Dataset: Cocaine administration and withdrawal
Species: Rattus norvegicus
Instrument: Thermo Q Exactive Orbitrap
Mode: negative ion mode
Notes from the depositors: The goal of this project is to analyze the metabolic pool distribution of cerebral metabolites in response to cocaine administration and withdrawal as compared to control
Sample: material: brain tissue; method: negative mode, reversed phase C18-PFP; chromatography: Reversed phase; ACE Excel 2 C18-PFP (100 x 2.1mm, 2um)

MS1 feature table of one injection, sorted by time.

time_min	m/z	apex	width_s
2.18	606.3	6.1e3	3
2.18	593.4	5.4e3	2
2.18	422.2	5.4e3	2
2.18	643.4	2.6e4	2
2.18	647.6	1.9e4	2
2.18	438.3	1.4e4	2
2.18	853.2	1.4e4	3
2.18	316.2	8.5e3	4
2.18	645.3	7.9e3	2
2.18	719.9	7.4e3	3
2.18	335.2	7.2e3	2
2.18	685.1	7.0e3	5
2.18	856.3	6.8e3	4
2.18	670.3	6.3e3	4
2.18	591.3	5.8e3	2
2.18	287.3	5.7e3	2
2.19	434.2	3.1e4	2
2.19	206.3	2.0e4	1
2.19	642.3	1.5e4	2
2.19	500.3	1.4e4	2
2.19	349.2	1.2e4	2
2.19	620.1	1.0e4	2
2.19	660.2	9.4e3	5
2.19	197.1	8.7e3	5
2.19	848.5	8.2e3	2
2.19	401.3	7.4e3	3
2.19	869.4	7.3e3	3
2.19	843.2	7.0e3	3
2.19	646.5	6.5e3	4
2.19	972.6	6.2e3	5
2.19	975.5	6.0e3	6
2.19	315.4	6.0e3	5
2.19	116.1	5.6e3	3
2.19	579.1	5.6e3	3
2.19	328.2	5.6e3	5
2.19	306.2	5.5e3	2
2.19	793.1	5.4e3	8
2.20	630.8	2.8e4	2
2.20	706.0	2.2e4	2
2.20	844.3	1.9e4	2
2.20	410.1	1.3e4	2
2.20	249.0	1.2e4	2
2.20	548.2	1.2e4	2
2.20	769.6	9.8e3	2
2.20	637.3	9.7e3	3
2.20	864.3	9.4e3	2
2.20	374.1	8.6e3	3
2.20	797.3	6.2e3	5
2.20	346.3	5.7e3	2
2.20	231.2	5.4e3	4
2.20	178.1	2.4e4	4
2.20	610.9	2.3e4	1
2.20	301.1	2.1e4	2
2.20	562.1	1.7e4	3
2.20	339.3	1.1e4	3
2.20	673.3	8.7e3	3
2.20	281.1	8.6e3	2
2.20	610.1	8.3e3	2
2.20	324.2	7.1e3	2
2.20	386.1	6.9e3	2
2.20	376.2	5.9e3	3
2.20	257.4	5.9e3	5
2.20	677.1	5.7e3	3
2.20	621.6	5.5e3	4
2.21	724.1	2.5e4	2
2.21	859.0	1.9e4	3
2.21	420.2	1.7e4	2
2.21	445.1	1.7e4	2
2.21	655.1	1.5e4	3
2.21	458.2	1.5e4	2
2.21	926.3	1.5e4	2
2.21	444.4	1.4e4	2
2.21	463.2	9.6e3	4
2.21	330.2	8.4e3	2
2.21	861.4	8.3e3	4
2.21	650.2	7.3e3	2
2.21	383.4	7.1e3	5
2.21	694.3	6.5e3	3
2.21	733.2	6.4e3	3
2.21	838.5	6.1e3	1
2.21	890.4	5.7e3	3
2.21	443.3	5.7e3	5
2.21	667.1	5.6e3	5
2.21	524.2	5.5e3	2
2.21	741.2	5.5e3	4
2.22	260.1	2.9e4	2
2.22	538.2	6.4e3	5
2.22	865.4	5.8e3	2
2.22	950.0	5.8e3	4
2.23	830.2	1.2e4	3
2.23	288.1	9.8e3	2
2.23	387.2	5.9e3	2
2.23	780.1	5.4e3	3
2.23	661.3	5.4e3	3
2.23	297.1	1.7e4	2
2.23	617.0	7.8e3	1
2.23	830.7	7.8e3	3
2.24	654.0	2.4e4	2
2.25	712.3	2.6e4	2
2.25	735.1	1.3e4	2
2.25	772.6	1.2e4	2
2.25	378.2	1.1e4	3
2.25	651.1	1.1e4	2
2.25	737.2	9.1e3	2
2.25	794.9	8.7e3	3
2.25	454.2	7.2e3	3
2.25	396.2	7.2e3	6
2.25	584.1	7.1e3	4
2.25	461.3	6.9e3	3
2.25	757.3	5.9e3	3
2.26	227.2	6.2e3	3
2.26	782.6	1.5e4	1
2.26	716.2	9.7e3	3
2.26	380.3	8.1e3	2
2.26	398.3	6.8e3	2
2.26	739.1	6.2e3	2
2.26	755.0	5.6e3	5
2.27	455.2	1.7e4	2
2.27	607.5	1.5e4	2
2.27	367.2	1.3e4	2
2.27	414.2	8.8e3	2
2.27	702.3	7.7e3	4
2.27	606.1	7.7e3	5
2.28	608.2	1.8e4	2
2.28	271.2	1.0e4	2
2.28	352.3	8.3e3	1
2.28	411.3	7.3e3	2
2.29	500.1	1.6e4	2
2.29	282.2	1.5e4	2
2.29	521.3	8.3e3	2
2.29	721.2	6.0e3	5
2.29	862.2	5.5e3	4
2.29	900.1	5.4e3	6
2.30	423.2	2.8e4	2
2.30	784.1	2.7e4	2
2.30	176.1	1.7e4	3
2.30	192.1	1.0e4	2
2.30	862.6	9.1e3	4
2.30	450.3	1.8e4	4
2.31	815.4	1.3e4	3
2.31	269.1	7.2e3	2
2.31	639.2	6.0e3	4
2.31	384.2	5.5e3	2
2.32	389.0	1.7e4	2
2.33	506.2	7.8e3	2
2.33	680.1	7.0e3	2
2.33	511.2	6.9e3	2
2.33	417.3	6.1e3	3
2.33	299.0	1.3e4	2
2.33	550.3	9.7e3	4
2.33	287.1	7.8e3	2
2.33	720.4	7.3e3	3
2.33	373.2	7.1e3	10
2.34	258.1	3.4e4	2
2.34	617.0	1.8e4	2
2.34	358.0	1.7e4	2
2.34	717.1	1.2e4	3
2.34	376.1	1.1e4	2
2.34	253.1	1.1e4	2
2.34	398.1	1.1e4	2
2.34	696.2	5.9e3	2
2.35	233.1	1.1e4	2
2.36	477.2	2.3e4	2
2.37	221.1	5.5e3	2
2.37	666.2	5.6e3	3
2.38	468.1	6.9e3	2
2.39	248.0	2.8e4	2
2.39	765.5	1.2e4	2
2.39	272.1	1.2e4	2
2.39	204.1	1.1e4	2
2.39	330.2	8.5e3	2
2.39	310.2	6.9e3	2
2.40	326.1	9.3e3	5
2.40	383.2	8.2e3	2
2.40	325.2	7.2e3	2
2.41	444.1	2.9e4	2
2.41	648.2	1.1e4	2
2.41	466.1	5.9e3	2
2.41	178.1	5.8e3	2
2.41	794.1	5.5e3	3
2.41	354.2	1.5e4	2
2.41	729.1	1.2e4	2
2.41	458.1	1.1e4	2
2.42	851.2	3.1e4	2
2.42	572.1	2.6e4	3
2.42	463.3	1.2e4	2
2.42	862.1	8.9e3	1
2.42	874.3	7.7e3	2
2.42	413.2	6.1e3	5
2.44	322.1	2.5e4	2
2.44	260.2	2.2e4	2
2.44	370.2	2.1e4	2
2.45	580.2	2.2e4	2
2.45	314.2	8.1e3	2
2.45	602.1	6.1e3	2
2.45	373.1	5.7e3	3
2.45	327.2	5.5e3	2
2.45	192.1	2.2e4	2
2.45	288.1	5.5e3	3
2.46	165.0	7.5e3	3
